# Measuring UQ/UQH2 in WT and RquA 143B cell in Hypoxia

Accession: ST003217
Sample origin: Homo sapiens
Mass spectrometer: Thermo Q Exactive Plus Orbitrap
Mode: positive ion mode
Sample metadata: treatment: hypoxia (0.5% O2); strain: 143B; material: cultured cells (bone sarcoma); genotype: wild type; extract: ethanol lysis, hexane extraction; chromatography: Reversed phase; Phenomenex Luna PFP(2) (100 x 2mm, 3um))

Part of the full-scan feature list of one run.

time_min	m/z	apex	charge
3.90	724.522	3.9e4	-
3.90	678.541	1.0e5	-
3.90	866.670	1.0e5	-
3.90	737.584	9.4e4	-
3.90	732.774	4.9e4	-
3.90	634.474	4.6e4	-
3.91	846.633	7.1e4	-
3.91	846.620	8.8e4	-
3.91	604.605	6.4e4	-
3.91	758.282	5.7e4	-
3.91	741.554	5.0e4	-
3.91	602.606	3.9e4	-
3.91	626.617	7.8e4	-
3.91	679.544	4.3e4	-
3.91	688.501	5.0e4	-
3.92	606.549	6.6e4	-
3.92	843.723	4.9e4	-
3.92	805.574	7.7e4	-
3.92	664.540	6.7e4	-
3.93	760.874	1.3e5	-
3.93	664.447	4.4e4	-
3.94	829.680	4.6e4	-
3.94	777.638	1.1e5	-
3.94	860.624	4.2e4	-
3.94	758.283	6.6e4	-
3.94	706.282	4.2e4	-
3.94	765.605	6.6e4	-
3.95	858.610	1.1e5	-
3.95	634.468	3.6e4	-
3.95	866.672	1.1e5	-
3.96	850.663	1.6e5	-
3.96	839.641	1.3e5	-
3.96	846.613	1.0e5	-
3.96	703.829	4.4e4	-
3.96	849.657	1.1e5	-
3.96	890.675	7.1e4	-
3.96	885.616	6.6e4	-
3.96	865.650	8.9e4	-
3.96	842.724	1.2e5	-
3.96	848.656	1.6e5	-
3.96	717.567	1.4e5	-
3.96	627.620	5.8e4	-
3.96	892.682	5.4e4	-
3.96	861.666	5.1e4	-
3.97	731.581	1.2e5	-
3.97	761.300	7.1e4	-
3.97	867.663	6.7e4	-
3.97	809.428	4.2e4	-
3.97	613.714	3.7e4	-
3.97	614.516	3.7e4	-
3.97	760.874	1.2e5	-
3.97	805.590	8.5e4	-
3.97	724.549	5.6e4	-
3.97	884.614	1.3e5	-
3.97	863.666	1.3e5	-
3.97	851.673	9.1e4	-
3.97	828.659	8.9e4	-
3.97	827.683	7.3e4	-
3.97	852.651	6.2e4	-
3.97	829.683	5.3e4	-
3.97	601.521	6.9e4	-
3.98	647.456	1.4e5	1
3.98	642.652	7.1e4	1
3.98	638.623	5.7e4	-
3.98	758.282	5.5e4	-
3.98	624.580	5.3e4	-
3.98	803.635	1.2e5	-
3.99	602.610	4.8e4	-
3.99	724.533	4.0e4	-
3.99	680.481	7.8e4	-
3.99	760.355	7.2e4	-
3.99	847.635	5.3e4	-
3.99	714.518	4.4e4	-
3.99	841.701	1.6e5	-
3.99	760.873	1.0e5	-
3.99	786.903	6.3e4	-
3.99	760.808	5.2e4	-
3.99	891.697	4.8e4	-
3.99	694.566	4.8e4	-
3.99	889.692	4.8e4	-
4.00	751.637	4.0e4	-
4.00	882.607	3.7e4	-
4.00	761.875	4.8e4	-
4.00	606.627	3.7e4	-
4.00	893.671	3.6e4	-
4.01	702.555	1.1e5	-
4.01	760.810	5.7e4	-
4.02	758.853	4.8e4	-
4.02	655.558	8.1e4	-
4.02	847.625	5.1e4	-
4.02	892.675	4.5e4	-
4.03	635.648	5.2e4	-
4.03	697.502	3.8e4	-
4.03	601.522	5.2e4	-
4.03	665.454	4.4e4	-
4.04	863.659	1.2e5	-
4.04	696.495	6.2e4	-
4.04	819.601	1.0e5	-
4.04	605.608	9.3e4	-
4.04	609.580	7.0e4	-
4.04	602.603	1.1e5	-
4.04	638.625	8.1e4	-
4.04	829.669	5.3e4	-
4.04	606.626	5.2e4	-
4.04	761.874	4.5e4	-
4.05	827.675	5.3e4	-
4.05	740.528	5.6e4	-
4.05	608.576	1.7e5	-
4.05	861.665	5.1e4	-
4.05	643.654	4.7e4	-
4.05	760.819	3.8e4	-
4.05	831.694	3.7e4	-
4.06	892.687	5.5e4	-
4.06	601.611	1.4e5	-
4.06	617.637	1.3e5	-
4.06	642.658	1.2e5	-
4.06	638.630	9.9e4	-
4.06	871.686	6.8e4	-
4.06	714.514	5.4e4	-
4.06	891.698	4.9e4	-
4.06	624.584	4.4e4	-
4.06	889.702	9.1e4	-
4.06	724.529	4.0e4	-
4.06	852.651	6.2e4	-
4.06	847.630	5.5e4	-
4.07	678.521	7.2e4	-
4.07	908.627	6.4e4	-
4.07	801.652	1.5e5	-
4.07	646.639	4.3e4	-
4.07	761.873	4.1e4	-
4.07	627.627	1.1e5	-
4.07	606.554	7.6e4	-
4.07	760.355	5.2e4	-
4.07	843.660	3.6e4	-
4.07	765.527	4.5e4	-
4.07	909.642	3.6e4	-
4.08	801.660	1.4e5	-
4.08	849.676	6.5e4	-
4.08	885.624	4.5e4	-
4.08	893.681	4.2e4	-
4.08	655.562	8.1e4	-
4.08	761.300	4.5e4	-
4.08	715.515	3.7e4	-
4.08	740.528	5.3e4	1
4.09	634.457	4.1e4	-
4.09	817.700	1.4e5	-
4.09	841.686	8.3e4	-
4.09	629.624	1.2e5	-
4.09	845.675	9.3e4	-
4.09	606.620	7.1e4	-
4.10	724.532	4.1e4	-
4.10	868.641	4.5e4	-
4.10	764.518	1.2e5	-
4.11	631.365	4.6e4	1
4.11	648.388	1.6e5	1
4.11	740.521	4.0e4	-
4.11	934.641	4.9e4	1
4.11	926.659	4.1e4	1
4.12	885.629	3.7e4	-
4.13	765.514	7.0e4	-
4.13	740.538	3.7e4	-
4.13	968.657	4.9e4	1
4.14	672.515	4.3e4	-
4.14	627.525	3.8e4	-
4.14	894.654	5.2e4	1
4.14	882.629	4.9e4	1
4.14	710.595	1.4e5	1
4.14	642.650	8.6e4	-
4.14	645.466	4.6e4	-
4.14	656.642	3.6e4	-
4.15	945.623	1.2e5	1
4.15	948.640	4.9e4	1
4.15	602.470	4.7e4	-
4.15	603.456	4.5e4	-
4.15	648.384	5.2e4	-
4.16	817.725	7.6e4	-
4.16	944.697	5.7e4	1
4.16	846.613	3.8e4	-
4.17	776.632	1.5e5	-
4.17	606.631	8.1e4	-
4.17	602.603	1.0e5	-
4.17	635.654	5.4e4	-
4.17	624.589	3.7e4	-
4.17	678.557	1.6e5	1
4.17	700.571	5.1e4	1
4.18	722.587	5.6e4	-
4.18	648.477	3.7e4	-
4.18	789.900	4.1e4	-
4.18	849.691	3.7e4	-
4.19	910.643	9.9e4	1
4.19	664.450	7.1e4	-
4.19	915.604	4.5e4	-
4.19	896.551	5.6e4	1
4.20	631.365	1.1e5	-
4.20	966.622	5.3e4	1
4.20	781.576	8.0e4	-
4.20	799.654	5.3e4	-
4.20	648.384	4.9e4	1
4.20	753.576	5.2e4	-
4.20	801.660	4.3e4	-
4.20	646.633	5.0e4	-
4.21	619.458	3.9e4	2
4.21	942.616	9.4e4	1
4.21	856.523	6.3e4	-
4.21	776.654	9.5e4	-
4.21	756.550	8.4e4	-
4.21	648.483	4.6e4	-
4.21	624.605	3.7e4	-
4.22	764.541	5.5e4	-
4.22	791.630	4.5e4	-
4.22	688.446	3.8e4	-
4.22	683.405	4.3e4	1
4.22	857.531	3.8e4	-
4.22	799.634	4.6e4	-
4.22	678.002	3.9e4	-
4.22	955.569	1.2e5	1
4.22	962.672	9.5e4	1
4.22	637.356	7.8e4	-
4.22	950.634	7.5e4	1
4.22	680.479	5.5e4	-
4.22	749.427	4.4e4	1
4.22	819.605	4.3e4	-
4.22	825.655	4.0e4	-
4.22	693.362	3.8e4	-
4.23	709.558	4.3e4	-
4.23	681.491	3.9e4	-
4.23	736.040	3.7e4	-
4.23	788.903	6.5e4	-
4.23	728.520	5.6e4	-
4.23	791.624	4.8e4	-
4.23	849.688	4.5e4	-
4.23	789.883	4.1e4	-
4.23	730.541	3.8e4	-
4.23	846.620	3.6e4	-
4.23	932.622	5.9e4	1
4.23	677.501	5.0e4	-
4.23	697.517	3.9e4	-
4.23	765.062	3.6e4	-
4.23	741.484	5.8e4	-
4.23	764.590	5.6e4	-
4.24	722.582	1.1e5	-
4.24	826.697	4.0e4	-
4.24	816.593	3.6e4	1
4.24	632.983	1.1e5	-
4.24	603.965	7.8e4	-
4.24	767.573	5.6e4	-
4.24	707.022	3.9e4	-
4.25	901.622	9.1e4	1
4.25	623.384	5.3e4	1
4.25	678.497	5.1e4	-
4.25	664.540	3.9e4	1
4.25	896.662	8.5e4	1
4.26	606.629	7.3e4	-
4.26	800.621	6.1e4	-
4.26	646.644	4.9e4	-
4.26	629.619	1.1e5	-
4.26	659.654	8.9e4	1
4.26	922.672	7.8e4	1
4.26	927.635	7.7e4	1
4.26	769.594	5.4e4	-
4.26	677.486	4.1e4	-
4.26	730.554	4.0e4	1
4.26	788.883	6.5e4	1
4.26	744.462	3.7e4	1
4.27	727.431	9.2e4	1
4.27	633.493	5.0e4	-
4.27	678.481	3.7e4	-
4.27	627.622	7.3e4	-
4.27	827.545	5.6e4	-
4.27	799.630	4.5e4	-
4.27	813.680	3.9e4	-
4.27	627.534	8.5e4	-
4.27	805.581	3.9e4	-
4.28	962.634	1.2e5	1
4.28	656.511	4.9e4	1
4.28	825.669	4.1e4	-
4.28	798.639	1.4e5	-
4.28	776.628	6.5e4	-
4.28	803.556	7.5e4	-
4.29	631.515	1.1e5	-
4.29	606.630	6.4e4	-
4.29	691.028	1.5e5	-
4.29	603.456	1.1e5	-
4.29	653.438	4.4e4	1
4.29	632.485	1.2e5	1
4.29	670.465	1.2e5	1
4.29	756.635	7.8e4	1
4.29	779.593	6.1e4	-
4.29	720.049	1.4e5	1
4.29	739.526	9.2e4	1
4.29	727.515	7.5e4	-
4.29	954.722	6.9e4	1
4.29	710.487	6.1e4	-
4.29	729.523	3.6e4	-
4.30	682.453	1.5e5	1
4.30	994.717	9.3e4	1
4.30	990.666	1.5e5	1
4.30	698.450	8.9e4	1
4.30	681.414	7.6e4	-
4.30	664.453	6.5e4	-
4.30	946.719	4.0e4	1
4.30	765.538	1.5e5	-
4.30	815.592	7.2e4	-
4.30	629.543	5.4e4	-
4.31	829.557	5.6e4	-
4.31	630.405	3.8e4	-
4.31	633.498	4.8e4	-
4.32	811.591	1.1e5	-
4.32	769.588	6.4e4	-
4.32	943.623	5.1e4	1
4.32	750.632	4.4e4	-
4.32	730.546	4.1e4	-
4.32	624.608	4.0e4	-
4.32	789.890	3.9e4	-
4.32	812.610	1.5e5	-
4.32	629.626	1.0e5	-
4.32	846.629	5.6e4	1
4.32	713.453	5.5e4	-
4.32	646.639	4.5e4	1
4.32	874.798	3.9e4	-
4.32	969.653	3.7e4	-
4.32	819.601	3.6e4	-
4.32	849.692	3.6e4	-
4.32	712.453	1.4e5	1
4.32	855.584	5.4e4	-
4.33	835.621	1.5e5	-
4.33	804.640	1.5e5	1
4.33	764.580	8.9e4	-
4.33	850.671	8.7e4	1
4.33	840.619	8.0e4	-
4.33	807.572	7.7e4	-
4.33	837.625	7.2e4	-
4.33	828.698	5.6e4	-
4.33	823.641	5.4e4	-
4.33	625.508	5.2e4	-
4.33	799.654	5.2e4	-
4.33	601.521	4.7e4	-
4.33	605.471	4.7e4	1
4.33	704.572	4.6e4	-
4.33	600.518	4.2e4	-
4.33	778.585	1.3e5	-
4.33	839.603	1.2e5	-
4.33	849.678	3.7e4	-
4.34	724.504	1.3e5	-
4.34	701.426	8.6e4	1
4.34	662.519	4.2e4	-
4.34	749.069	1.2e5	-
4.34	627.419	4.8e4	1
4.34	604.461	5.1e4	-
4.35	777.588	1.6e5	2
4.35	769.511	1.3e5	-
4.35	807.110	8.9e4	1
4.35	810.684	9.0e4	-
4.35	612.166	3.7e4	1
4.35	725.554	1.7e5	1
4.35	811.675	6.5e4	-
4.35	840.644	4.3e4	-
4.35	803.648	3.8e4	-
4.35	678.493	3.6e4	-
4.36	801.634	8.0e4	-
4.36	836.128	5.6e4	-
4.36	821.634	4.9e4	-
4.36	603.522	3.9e4	-
4.36	711.436	7.5e4	1
4.36	796.587	1.5e5	-
4.36	818.642	1.0e5	1
4.36	635.646	4.5e4	-
4.37	751.569	1.4e5	-
4.37	752.561	1.1e5	-
4.37	839.601	8.7e4	-
4.37	840.629	5.4e4	-
4.38	819.638	5.1e4	-
4.38	858.589	3.6e4	1
4.38	832.562	1.1e5	-
4.38	807.574	1.0e5	-
4.38	813.616	5.7e4	-
4.38	704.566	1.5e5	-
4.38	798.654	9.6e4	-
4.38	705.578	8.7e4	-
4.38	837.652	8.7e4	-
4.38	848.661	4.2e4	-
4.38	698.502	3.6e4	-
4.39	857.592	4.9e4	-
4.39	659.544	3.8e4	1
4.39	618.620	1.4e5	-
4.39	629.621	1.1e5	-
4.39	644.630	7.2e4	1
4.39	865.666	4.8e4	-
4.39	603.610	3.6e4	-
4.39	813.609	4.7e4	-
4.39	764.614	4.4e4	-
4.39	624.610	4.0e4	-
4.40	627.420	1.5e5	1
4.40	798.670	1.0e5	-
4.40	893.682	5.6e4	1
4.40	865.150	5.0e4	1
4.41	710.447	3.8e4	-
4.41	646.645	3.8e4	-
4.41	629.632	9.5e4	-
4.41	642.658	6.9e4	-
